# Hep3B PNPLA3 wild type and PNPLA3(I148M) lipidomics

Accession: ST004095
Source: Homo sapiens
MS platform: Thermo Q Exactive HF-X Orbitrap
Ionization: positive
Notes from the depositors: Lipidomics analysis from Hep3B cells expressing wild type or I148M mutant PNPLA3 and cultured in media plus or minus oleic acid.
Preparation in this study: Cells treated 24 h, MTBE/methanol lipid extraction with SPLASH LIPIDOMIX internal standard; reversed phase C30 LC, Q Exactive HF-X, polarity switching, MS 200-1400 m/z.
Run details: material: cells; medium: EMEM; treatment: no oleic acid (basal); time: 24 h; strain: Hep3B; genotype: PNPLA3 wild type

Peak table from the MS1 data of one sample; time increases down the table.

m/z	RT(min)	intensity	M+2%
909.544	10.42	1.0e6	-
527.434	10.42	6.1e5	-
755.558	10.44	5.7e6	-
882.600	10.44	3.6e6	37
928.591	10.44	3.1e6	20
797.530	10.44	2.2e6	27
651.534	10.44	2.2e6	-
734.533	10.44	1.9e6	-
911.563	10.44	1.3e6	-
690.542	10.44	1.2e6	-
599.503	10.44	6.8e5	-
790.589	10.44	6.5e5	-
746.660	10.44	6.1e5	-
908.615	10.44	5.6e5	-
647.645	10.46	6.9e5	-
852.559	10.46	5.8e5	-
724.605	10.46	5.3e5	-
750.565	10.47	3.2e6	-
816.550	10.47	2.4e6	-
835.589	10.47	1.1e6	-
729.524	10.48	8.3e5	-
858.599	10.50	2.5e6	-
688.521	10.50	8.3e5	-
895.531	10.50	6.6e5	-
1532.098	10.50	5.6e5	-
751.569	10.51	1.2e6	-
1478.114	10.51	1.1e6	-
611.503	10.51	1.0e6	-
743.536	10.51	8.6e5	-
740.557	10.51	7.5e5	-
916.590	10.53	4.1e6	-
727.562	10.53	4.0e6	-
748.510	10.53	3.7e6	-
639.533	10.53	3.4e6	-
873.550	10.53	3.1e6	-
899.565	10.53	1.6e6	-
1455.089	10.53	1.5e6	-
722.547	10.56	1.5e6	-
1489.096	10.56	1.0e6	-
1077.342	10.56	9.5e5	-
741.560	10.56	7.5e5	-
810.528	10.57	7.2e6	-
1447.127	10.57	2.7e6	-
1433.105	10.57	2.5e6	31
703.518	10.59	6.3e6	-
1459.122	10.59	2.8e6	47
1485.134	10.59	1.5e6	-
1421.106	10.59	1.1e6	-
391.777	10.59	9.4e5	-
731.579	10.59	9.1e5	-
1428.123	10.60	2.9e6	40
703.235	10.60	2.1e6	-
1467.101	10.60	1.2e6	-
1444.105	10.60	9.9e5	-
742.561	10.62	6.4e6	-
698.149	10.62	5.7e6	-
709.064	10.62	5.5e6	-
1445.128	10.62	4.8e6	-
685.567	10.62	3.0e6	-
699.140	10.62	2.5e6	-
710.079	10.62	2.4e6	-
1448.128	10.62	2.3e6	-
518.493	10.63	7.2e6	-
812.543	10.63	6.6e6	20
811.531	10.63	3.5e6	-
569.542	10.63	3.0e6	-
686.571	10.63	2.2e6	-
715.509	10.63	2.1e6	-
1548.119	10.63	2.0e6	-
563.503	10.63	1.8e6	-
536.504	10.65	6.1e6	-
376.395	10.65	4.8e6	-
667.614	10.65	4.5e6	-
776.581	10.65	2.8e6	-
1562.115	10.65	2.3e6	-
836.544	10.65	2.3e6	-
1531.117	10.65	1.8e6	-
703.710	10.65	1.6e6	-
908.616	10.66	3.5e6	-
661.529	10.66	3.1e6	-
1550.122	10.66	2.2e6	-
688.492	10.66	1.4e6	-
201.889	10.66	1.1e6	-
774.526	10.66	1.1e6	-
1409.106	10.68	3.4e6	51
1576.134	10.68	2.1e6	-
201.638	10.68	2.1e6	-
806.985	10.68	1.8e6	-
201.644	10.68	1.7e6	-
1536.098	10.68	1.6e6	-
201.894	10.68	1.3e6	-
1524.097	10.68	8.4e5	-
844.526	10.69	5.4e6	25
1638.148	10.69	4.8e6	66
799.918	10.69	4.6e6	-
665.656	10.69	4.4e6	-
1588.128	10.69	2.6e6	-
814.322	10.69	2.4e6	-
850.604	10.69	2.3e6	-
800.908	10.71	2.4e6	-
854.566	10.72	6.7e6	-
798.528	10.72	1.8e6	-
712.056	10.74	4.9e6	-
701.083	10.74	4.7e6	-
713.073	10.74	2.4e6	-
702.074	10.74	2.1e6	-
1476.102	10.74	1.4e6	-
1451.087	10.74	1.1e6	-
858.599	10.75	4.1e6	-
1462.083	10.75	2.2e6	-
750.576	10.75	1.2e6	-
737.639	10.76	5.0e6	-
760.629	10.76	4.2e6	-
706.197	10.76	2.1e6	-
1436.063	10.76	1.4e6	-
1444.178	10.76	1.3e6	-
744.496	10.78	5.1e6	-
712.545	10.78	2.1e6	-
1424.068	10.78	2.0e6	-
1474.072	10.78	2.0e6	-
1450.084	10.78	1.4e6	-
302.790	10.78	1.3e6	-
1489.103	10.80	3.5e6	-
722.553	10.81	2.3e6	-
786.502	10.82	6.4e6	-
1596.101	10.82	3.7e6	-
1570.085	10.84	4.2e6	58
770.507	10.84	1.8e6	-
758.382	10.84	1.6e6	-
878.574	10.85	4.8e6	-
601.520	10.85	4.8e6	-
1547.087	10.85	1.7e6	-
824.543	10.85	1.6e6	-
706.896	10.85	1.5e6	-
820.586	10.87	5.6e6	-
520.509	10.87	4.3e6	-
628.539	10.90	2.8e6	-
664.492	10.91	3.3e6	-
905.595	10.91	2.7e6	-
812.518	10.91	2.4e6	-
792.502	10.91	1.7e6	-
302.789	10.91	1.5e6	-
887.563	10.93	2.4e6	-
732.177	10.94	3.0e6	-
904.590	10.96	6.4e6	-
627.534	10.96	4.6e6	-
726.789	10.97	7.0e6	-
738.387	10.97	6.2e6	-
1548.098	10.97	4.9e6	60
214.445	10.97	4.2e6	-
1546.083	10.97	2.6e6	-
1572.101	10.98	6.9e6	57
733.917	10.98	2.0e6	-
911.565	11.00	6.6e6	-
732.653	11.00	5.8e6	-
733.617	11.01	5.5e6	-
1488.098	11.01	3.7e6	-
678.543	11.01	3.4e6	-
1643.110	11.01	3.3e6	-
732.389	11.01	3.2e6	-
760.535	11.01	1.8e6	-
1513.099	11.01	1.8e6	-
776.206	11.03	5.9e6	-
727.782	11.03	3.6e6	-
762.581	11.03	3.4e6	-
739.400	11.03	3.4e6	-
1501.097	11.03	1.9e6	-
1536.092	11.03	1.6e6	-
214.442	11.04	4.7e6	-
759.492	11.04	2.4e6	-
805.554	11.06	5.2e6	-
884.615	11.06	5.1e6	-
783.640	11.06	4.1e6	-
758.633	11.07	4.5e6	-
789.013	11.07	4.3e6	-
717.589	11.07	2.9e6	-
783.463	11.07	1.9e6	-
302.794	11.07	1.6e6	-
783.504	11.08	4.3e6	-
752.523	11.10	4.3e6	-
1621.122	11.10	2.2e6	-
1449.072	11.11	4.1e6	-
812.597	11.11	2.9e6	-
782.966	11.11	2.2e6	-
1422.052	11.13	7.1e6	33
1570.096	11.13	3.4e6	-
1646.129	11.13	2.4e6	-
786.528	11.13	1.8e6	-
1593.157	11.14	2.2e6	-
862.558	11.16	5.7e6	-
1595.108	11.16	4.0e6	-
1568.073	11.16	3.8e6	-
830.567	11.16	3.3e6	-
1450.077	11.16	2.4e6	-
779.540	11.16	1.5e6	-
782.166	11.16	1.4e6	-
1448.070	11.17	4.2e6	-
1644.120	11.17	2.3e6	-
858.526	11.17	2.3e6	-
605.540	11.17	1.8e6	-
